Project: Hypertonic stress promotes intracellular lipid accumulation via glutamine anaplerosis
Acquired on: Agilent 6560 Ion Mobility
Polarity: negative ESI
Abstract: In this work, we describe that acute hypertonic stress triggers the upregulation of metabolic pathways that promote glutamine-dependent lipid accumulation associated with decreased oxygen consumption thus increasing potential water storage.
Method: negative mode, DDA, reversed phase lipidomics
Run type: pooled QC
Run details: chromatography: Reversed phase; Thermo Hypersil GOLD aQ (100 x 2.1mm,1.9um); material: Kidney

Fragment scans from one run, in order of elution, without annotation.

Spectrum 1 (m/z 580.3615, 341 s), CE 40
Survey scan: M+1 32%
| m/z | rel. int. |
|---|---|
| 296.266 | 100 |
| 295.262 | 97 |
| 366.971 | 73 |
| 464.316 | 68 |
| 400.389 | 67 |
| 246.999 | 65 |
| 338.986 | 64 |
| 391.259 | 62 |
| 264.991 | 60 |
| 317.004 | 59 |
| 275.020 | 57 |
| 415.973 | 55 |
| 200.995 | 54 |
| 307.977 | 51 |
| 261.075 | 50 |
| 218.034 | 50 |
| 351.004 | 49 |
| 164.992 | 48 |
| 174.997 | 47 |
| 470.018 | 43 |
| 110.025 | 40 |
| 164.055 | 38 |

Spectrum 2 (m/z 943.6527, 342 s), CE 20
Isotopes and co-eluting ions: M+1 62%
| m/z | rel. int. |
|---|---|
| 436.283 | 100 |
| 438.297 | 12 |
| 462.304 | 12 |
| 504.304 | 9 |
| 437.283 | 8 |
| 342.976 | 5 |
| 925.046 | 5 |
| 727.615 | 5 |
| 473.280 | 4 |
| 497.275 | 4 |
| 526.997 | 4 |
| 539.993 | 4 |
| 114.063 | 4 |
| 336.997 | 4 |
| 587.029 | 4 |
| 436.343 | 3 |
| 907.027 | 3 |
| 136.033 | 3 |
| 795.036 | 3 |
| 779.047 | 3 |
| 430.991 | 3 |
| 305.158 | 3 |

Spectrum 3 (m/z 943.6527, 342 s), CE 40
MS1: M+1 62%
| m/z | rel. int. |
|---|---|
| 436.282 | 100 |
| 462.298 | 21 |
| 196.039 | 15 |
| 437.287 | 14 |
| 307.263 | 11 |
| 438.299 | 10 |
| 467.012 | 10 |
| 155.070 | 10 |
| 439.287 | 8 |
| 467.167 | 8 |
| 375.224 | 7 |
| 112.984 | 7 |
| 466.329 | 6 |
| 473.990 | 6 |
| 883.555 | 6 |
| 498.022 | 6 |
| 286.126 | 5 |
| 683.046 | 5 |
| 610.994 | 5 |
| 308.263 | 4 |
| 355.105 | 4 |
| 511.010 | 4 |

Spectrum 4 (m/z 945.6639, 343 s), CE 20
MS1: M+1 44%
| m/z | rel. int. |
|---|---|
| 438.299 | 100 |
| 464.316 | 10 |
| 420.790 | 8 |
| 572.991 | 7 |
| 945.678 | 7 |
| 243.000 | 6 |
| 378.011 | 6 |
| 439.296 | 5 |
| 467.324 | 5 |
| 838.012 | 4 |
| 436.996 | 4 |
| 197.002 | 4 |
| 844.996 | 4 |
| 664.998 | 4 |
| 838.984 | 3 |
| 462.303 | 3 |
| 474.280 | 3 |
| 928.075 | 3 |
| 926.085 | 3 |
| 299.986 | 3 |
| 436.278 | 3 |
| 767.059 | 3 |

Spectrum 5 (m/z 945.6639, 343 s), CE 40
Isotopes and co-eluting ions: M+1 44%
| m/z | rel. int. |
|---|---|
| 438.299 | 100 |
| 140.011 | 7 |
| 670.980 | 7 |
| 377.247 | 6 |
| 436.284 | 6 |
| 265.030 | 5 |
| 162.983 | 5 |
| 309.270 | 5 |
| 152.995 | 5 |
| 437.281 | 4 |
| 306.976 | 4 |
| 607.975 | 4 |
| 325.238 | 3 |
| 602.998 | 3 |
| 586.022 | 3 |
| 175.077 | 3 |
| 840.988 | 3 |
| 639.018 | 3 |
| 745.005 | 3 |
| 255.006 | 3 |
| 664.708 | 3 |
| 440.307 | 3 |

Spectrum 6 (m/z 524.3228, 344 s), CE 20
| m/z | rel. int. |
|---|---|
| 152.996 | 100 |
| 464.315 | 58 |
| 437.265 | 29 |
| 341.992 | 21 |
| 213.987 | 19 |
| 112.987 | 17 |
| 406.663 | 10 |
| 168.045 | 10 |
| 304.270 | 10 |
| 333.018 | 10 |
| 408.154 | 10 |
| 321.010 | 9 |
| 438.267 | 8 |
| 273.002 | 7 |
| 361.026 | 7 |
| 224.069 | 7 |
| 180.987 | 6 |
| 152.892 | 6 |
| 341.002 | 5 |
| 380.981 | 5 |
| 311.155 | 5 |
| 153.107 | 3 |

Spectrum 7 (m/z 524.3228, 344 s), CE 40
| m/z | rel. int. |
|---|---|
| 152.996 | 100 |
| 168.043 | 8 |
| 404.971 | 7 |
| 256.984 | 6 |
| 224.067 | 6 |
| 252.991 | 6 |
| 283.265 | 4 |
| 308.989 | 4 |
| 444.991 | 3 |
| 406.429 | 3 |
| 406.281 | 3 |
| 392.345 | 3 |
| 294.979 | 3 |
| 264.995 | 2 |
| 188.993 | 2 |
| 191.085 | 2 |

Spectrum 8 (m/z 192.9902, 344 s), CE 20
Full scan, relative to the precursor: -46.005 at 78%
| m/z | rel. int. |
|---|---|
| 145.027 | 100 |
| 116.995 | 46 |
| 188.019 | 11 |
| 110.902 | 11 |
| 162.070 | 10 |
| 145.050 | 10 |
| 147.173 | 6 |
| 137.114 | 6 |
| 188.143 | 6 |
| 185.083 | 5 |
| 119.920 | 5 |
| 153.025 | 4 |
| 159.110 | 4 |
| 126.161 | 4 |
| 103.141 | 4 |
| 111.092 | 4 |
| 186.918 | 3 |
| 125.158 | 3 |
| 103.130 | 3 |
| 137.868 | 3 |
| 183.122 | 3 |
| 128.166 | 3 |

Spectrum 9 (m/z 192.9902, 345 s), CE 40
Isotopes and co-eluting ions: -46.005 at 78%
| m/z | rel. int. |
|---|---|
| 146.840 | 100 |
| 144.164 | 84 |
| 183.804 | 69 |
| 172.196 | 58 |
| 131.841 | 58 |
| 108.872 | 49 |
| 176.155 | 42 |
| 176.941 | 42 |
| 117.989 | 42 |
| 148.013 | 37 |
| 153.865 | 32 |
| 122.150 | 32 |
| 138.907 | 32 |
| 115.001 | 26 |
| 174.122 | 26 |
| 184.789 | 26 |

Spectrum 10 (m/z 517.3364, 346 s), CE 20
| m/z | rel. int. |
|---|---|
| 517.341 | 100 |
| 397.005 | 39 |
| 318.014 | 34 |
| 287.009 | 27 |
| 142.011 | 27 |
| 113.025 | 25 |
| 323.687 | 25 |
| 404.980 | 24 |
| 352.983 | 20 |
| 226.013 | 20 |
| 292.981 | 19 |
| 372.992 | 18 |
| 341.308 | 18 |
| 392.056 | 17 |
| 284.994 | 17 |
| 373.975 | 14 |
| 457.318 | 13 |
| 113.057 | 13 |
| 248.996 | 10 |
| 389.001 | 9 |
| 285.023 | 9 |
| 308.983 | 8 |

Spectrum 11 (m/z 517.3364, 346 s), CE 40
| m/z | rel. int. |
|---|---|
| 209.023 | 100 |
| 227.997 | 98 |
| 397.998 | 70 |
| 296.973 | 61 |
| 285.010 | 46 |
| 376.985 | 44 |
| 332.983 | 44 |
| 264.985 | 39 |
| 216.989 | 37 |
| 370.994 | 28 |
| 302.986 | 23 |
| 265.164 | 21 |
| 295.157 | 20 |
| 257.002 | 15 |
| 287.008 | 13 |
| 228.028 | 12 |
| 371.019 | 10 |
| 301.310 | 9 |
| 508.375 | 9 |
| 400.680 | 7 |
| 446.707 | 7 |
| 348.106 | 6 |

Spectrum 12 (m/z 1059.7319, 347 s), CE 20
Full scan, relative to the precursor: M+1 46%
| m/z | rel. int. |
|---|---|
| 552.369 | 100 |
| 492.346 | 95 |
| 470.001 | 20 |
| 553.372 | 18 |
| 814.044 | 16 |
| 635.843 | 15 |
| 235.002 | 14 |
| 658.990 | 14 |
| 873.029 | 14 |
| 389.184 | 12 |
| 325.007 | 11 |
| 490.279 | 10 |
| 621.045 | 10 |
| 236.212 | 10 |
| 489.365 | 9 |
| 455.987 | 9 |
| 936.050 | 9 |
| 858.980 | 9 |
| 298.244 | 8 |
| 493.343 | 8 |
| 1040.147 | 8 |
| 258.013 | 8 |

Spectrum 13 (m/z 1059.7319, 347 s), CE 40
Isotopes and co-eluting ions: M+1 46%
| m/z | rel. int. |
|---|---|
| 492.346 | 100 |
| 437.260 | 9 |
| 493.347 | 9 |
| 552.361 | 8 |
| 134.986 | 7 |
| 125.971 | 7 |
| 472.995 | 6 |
| 347.007 | 6 |
| 333.046 | 5 |
| 446.037 | 4 |
| 790.886 | 3 |
| 599.328 | 3 |
| 320.657 | 3 |
| 419.007 | 3 |
| 300.993 | 3 |
| 160.019 | 3 |
| 879.052 | 3 |
| 716.044 | 3 |
| 732.150 | 2 |
| 450.278 | 2 |
| 1041.583 | 2 |
| 249.180 | 2 |

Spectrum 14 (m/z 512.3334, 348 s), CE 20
| m/z | rel. int. |
|---|---|
| 140.013 | 100 |
| 512.337 | 85 |
| 284.265 | 77 |
| 296.229 | 32 |
| 147.083 | 31 |
| 152.995 | 30 |
| 425.682 | 30 |
| 373.003 | 29 |
| 423.384 | 26 |
| 443.034 | 24 |
| 477.360 | 21 |
| 392.972 | 21 |
| 126.997 | 19 |
| 283.259 | 17 |
| 133.011 | 17 |
| 352.009 | 16 |
| 452.339 | 13 |
| 167.025 | 12 |
| 328.994 | 12 |
| 424.358 | 12 |
| 369.006 | 11 |
| 292.019 | 10 |

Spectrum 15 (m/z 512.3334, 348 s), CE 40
| m/z | rel. int. |
|---|---|
| 140.012 | 100 |
| 205.180 | 58 |
| 322.030 | 57 |
| 304.981 | 46 |
| 188.004 | 45 |
| 206.986 | 34 |
| 282.995 | 33 |
| 309.000 | 28 |
| 283.264 | 24 |
| 287.993 | 22 |
| 211.017 | 20 |
| 255.117 | 20 |
| 238.993 | 18 |
| 299.977 | 18 |
| 193.248 | 16 |
| 314.979 | 16 |
| 321.327 | 15 |
| 215.030 | 14 |
| 356.275 | 13 |
| 104.012 | 11 |
| 258.996 | 10 |
| 288.022 | 10 |

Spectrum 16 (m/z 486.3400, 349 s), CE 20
| m/z | rel. int. |
|---|---|
| 289.296 | 100 |
| 264.002 | 45 |
| 418.973 | 37 |
| 291.019 | 35 |
| 288.294 | 32 |
| 322.989 | 26 |
| 284.230 | 23 |
| 406.982 | 22 |
| 486.333 | 22 |
| 277.984 | 21 |
| 354.993 | 20 |
| 422.003 | 20 |
| 376.007 | 16 |
| 116.991 | 15 |
| 120.859 | 12 |
| 300.985 | 11 |
| 381.330 | 11 |
| 301.998 | 11 |
| 382.030 | 11 |
| 386.995 | 10 |
| 383.012 | 10 |
| 196.040 | 10 |

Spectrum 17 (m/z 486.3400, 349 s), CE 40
| m/z | rel. int. |
|---|---|
| 214.989 | 100 |
| 318.013 | 64 |
| 112.984 | 62 |
| 221.003 | 57 |
| 322.988 | 55 |
| 314.984 | 48 |
| 281.984 | 40 |
| 182.929 | 38 |
| 301.008 | 36 |
| 290.980 | 36 |
| 136.988 | 35 |
| 289.990 | 34 |
| 357.993 | 33 |
| 327.979 | 31 |
| 215.008 | 30 |
| 290.027 | 26 |
| 184.176 | 24 |
| 342.995 | 19 |
| 110.953 | 15 |
| 330.356 | 10 |
| 314.878 | 10 |
| 224.180 | 10 |

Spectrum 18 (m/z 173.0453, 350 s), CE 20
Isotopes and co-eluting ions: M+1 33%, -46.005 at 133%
| m/z | rel. int. |
|---|---|
| 103.948 | 100 |
| 114.891 | 86 |
| 116.087 | 86 |
| 133.166 | 64 |
| 126.918 | 60 |
| 137.939 | 59 |
| 121.003 | 50 |
| 131.076 | 50 |
| 100.054 | 45 |
| 157.923 | 45 |
| 100.862 | 41 |
| 141.893 | 38 |
| 171.193 | 29 |
| 152.145 | 27 |
| 103.972 | 23 |

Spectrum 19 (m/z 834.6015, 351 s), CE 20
| m/z | rel. int. |
|---|---|
| 492.345 | 100 |
| 327.229 | 56 |
| 283.012 | 30 |
| 331.136 | 27 |
| 408.133 | 26 |
| 421.259 | 25 |
| 660.178 | 24 |
| 493.025 | 24 |
| 309.278 | 24 |
| 292.982 | 24 |
| 282.977 | 24 |
| 227.012 | 23 |
| 268.124 | 23 |
| 328.232 | 23 |
| 352.983 | 22 |
| 599.062 | 22 |
| 775.015 | 21 |
| 283.236 | 20 |
| 403.017 | 20 |
| 143.072 | 20 |
| 565.010 | 20 |
| 692.990 | 19 |

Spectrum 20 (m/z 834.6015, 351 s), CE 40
| m/z | rel. int. |
|---|---|
| 492.342 | 100 |
| 445.975 | 60 |
| 541.996 | 55 |
| 589.039 | 53 |
| 484.999 | 53 |
| 397.972 | 51 |
| 393.986 | 48 |
| 361.004 | 43 |
| 283.101 | 42 |
| 284.247 | 40 |
| 541.968 | 39 |
| 490.961 | 36 |
| 305.363 | 36 |
| 226.754 | 34 |
| 223.023 | 33 |
| 578.011 | 31 |
| 474.280 | 29 |
| 399.047 | 26 |
| 224.064 | 26 |
| 186.995 | 26 |
| 149.005 | 25 |
| 524.987 | 24 |

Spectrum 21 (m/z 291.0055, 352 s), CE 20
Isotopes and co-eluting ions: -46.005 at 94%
| m/z | rel. int. |
|---|---|
| 245.157 | 100 |
| 164.996 | 51 |
| 192.078 | 25 |
| 264.214 | 22 |
| 127.891 | 18 |
| 171.139 | 16 |
| 204.199 | 16 |
| 178.001 | 15 |
| 288.713 | 15 |
| 191.967 | 14 |
| 138.858 | 14 |
| 146.920 | 13 |
| 269.165 | 13 |
| 228.900 | 12 |
| 211.027 | 11 |
| 224.008 | 11 |
| 258.174 | 10 |
| 259.091 | 10 |
| 180.016 | 9 |
| 228.753 | 9 |
| 181.099 | 9 |
| 136.992 | 8 |

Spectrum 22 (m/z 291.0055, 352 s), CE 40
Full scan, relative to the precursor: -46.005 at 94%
| m/z | rel. int. |
|---|---|
| 116.999 | 100 |
| 144.989 | 94 |
| 183.006 | 78 |
| 128.996 | 56 |
| 129.956 | 41 |
| 265.052 | 41 |
| 109.067 | 11 |
| 260.273 | 11 |
| 230.734 | 10 |
| 231.241 | 10 |
| 217.761 | 9 |
| 181.025 | 8 |
| 198.770 | 8 |
| 206.965 | 7 |
| 219.262 | 6 |
| 183.060 | 6 |
| 183.042 | 6 |
| 172.785 | 5 |
| 111.903 | 5 |
| 209.197 | 5 |
| 277.343 | 4 |
| 117.032 | 4 |

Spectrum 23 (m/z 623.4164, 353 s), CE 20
| m/z | rel. int. |
|---|---|
| 623.421 | 100 |
| 113.025 | 44 |
| 447.379 | 33 |
| 499.015 | 22 |
| 301.840 | 21 |
| 144.073 | 21 |
| 560.283 | 21 |
| 432.357 | 18 |
| 307.033 | 17 |
| 417.032 | 16 |
| 112.987 | 15 |
| 198.996 | 15 |
| 299.253 | 14 |
| 256.002 | 14 |
| 125.099 | 13 |
| 433.090 | 13 |
| 296.019 | 13 |
| 464.309 | 13 |
| 458.961 | 12 |
| 307.263 | 12 |
| 218.989 | 11 |
| 415.003 | 11 |

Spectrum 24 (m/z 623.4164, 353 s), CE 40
| m/z | rel. int. |
|---|---|
| 150.067 | 100 |
| 448.384 | 71 |
| 179.107 | 62 |
| 383.384 | 62 |
| 131.159 | 60 |
| 101.026 | 59 |
| 351.983 | 54 |
| 372.053 | 53 |
| 430.377 | 49 |
| 347.021 | 47 |
| 394.013 | 45 |
| 327.005 | 42 |
| 432.358 | 42 |
| 467.326 | 40 |
| 163.090 | 39 |
| 447.383 | 39 |
| 279.012 | 38 |
| 313.011 | 38 |
| 446.376 | 37 |
| 543.006 | 36 |
| 307.265 | 34 |
| 533.486 | 33 |

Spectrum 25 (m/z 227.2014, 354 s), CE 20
| m/z | rel. int. |
|---|---|
| 137.097 | 100 |
| 166.990 | 67 |
| 200.185 | 29 |
| 162.881 | 28 |
| 103.130 | 22 |
| 115.137 | 18 |
| 198.202 | 16 |
| 222.014 | 12 |
| 183.173 | 9 |
| 125.052 | 7 |
| 175.807 | 7 |
| 163.979 | 5 |
| 140.885 | 5 |
| 147.156 | 5 |
| 183.823 | 5 |
| 126.037 | 4 |
| 110.847 | 4 |
| 171.913 | 4 |
| 193.880 | 4 |

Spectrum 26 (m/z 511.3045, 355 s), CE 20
| m/z | rel. int. |
|---|---|
| 283.265 | 100 |
| 511.307 | 17 |
| 152.997 | 16 |
| 105.071 | 12 |
| 204.992 | 9 |
| 387.003 | 8 |
| 153.051 | 8 |
| 463.419 | 7 |
| 289.027 | 6 |
| 451.384 | 5 |
| 491.011 | 5 |
| 282.977 | 5 |
| 290.988 | 4 |
| 410.430 | 4 |
| 309.129 | 3 |
| 309.099 | 2 |

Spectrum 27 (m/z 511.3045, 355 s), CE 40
| m/z | rel. int. |
|---|---|
| 283.266 | 100 |
| 152.998 | 36 |
| 362.978 | 22 |
| 412.205 | 20 |
| 162.997 | 17 |
| 358.004 | 15 |
| 302.985 | 14 |
| 166.011 | 13 |
| 355.323 | 10 |
| 423.384 | 7 |
| 361.975 | 5 |
| 146.980 | 5 |
| 371.106 | 5 |
| 345.995 | 4 |
| 153.047 | 3 |

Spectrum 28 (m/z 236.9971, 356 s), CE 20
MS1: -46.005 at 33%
| m/z | rel. int. |
|---|---|
| 165.066 | 100 |
| 121.007 | 79 |
| 114.879 | 41 |
| 106.082 | 26 |
| 178.986 | 14 |
| 158.812 | 12 |
| 230.956 | 11 |
| 106.103 | 10 |
| 113.057 | 9 |
| 193.106 | 9 |
| 135.033 | 8 |
| 203.172 | 7 |
| 179.838 | 7 |
| 159.035 | 7 |
| 224.065 | 6 |
| 184.172 | 5 |
| 147.164 | 5 |
| 231.019 | 5 |
| 109.057 | 5 |
| 215.941 | 5 |
| 189.169 | 5 |
| 208.825 | 5 |

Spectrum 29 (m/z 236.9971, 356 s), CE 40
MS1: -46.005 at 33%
| m/z | rel. int. |
|---|---|
| 128.995 | 100 |
| 147.101 | 20 |
| 193.043 | 10 |
| 173.214 | 8 |
| 214.185 | 8 |
| 233.850 | 8 |
| 152.050 | 7 |
| 165.183 | 6 |
| 174.071 | 6 |
| 103.909 | 5 |
| 167.110 | 5 |
| 183.908 | 5 |
| 203.127 | 5 |
| 142.032 | 4 |
| 118.133 | 4 |
| 123.077 | 4 |
| 230.819 | 3 |
| 212.778 | 3 |
| 157.832 | 3 |
| 129.049 | 3 |
| 188.968 | 3 |
| 234.802 | 3 |

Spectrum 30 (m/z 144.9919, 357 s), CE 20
| m/z | rel. int. |
|---|---|
| 100.905 | 100 |
| 131.047 | 14 |
| 128.056 | 13 |
| 112.877 | 12 |
| 123.966 | 12 |
| 129.932 | 11 |
| 133.025 | 8 |
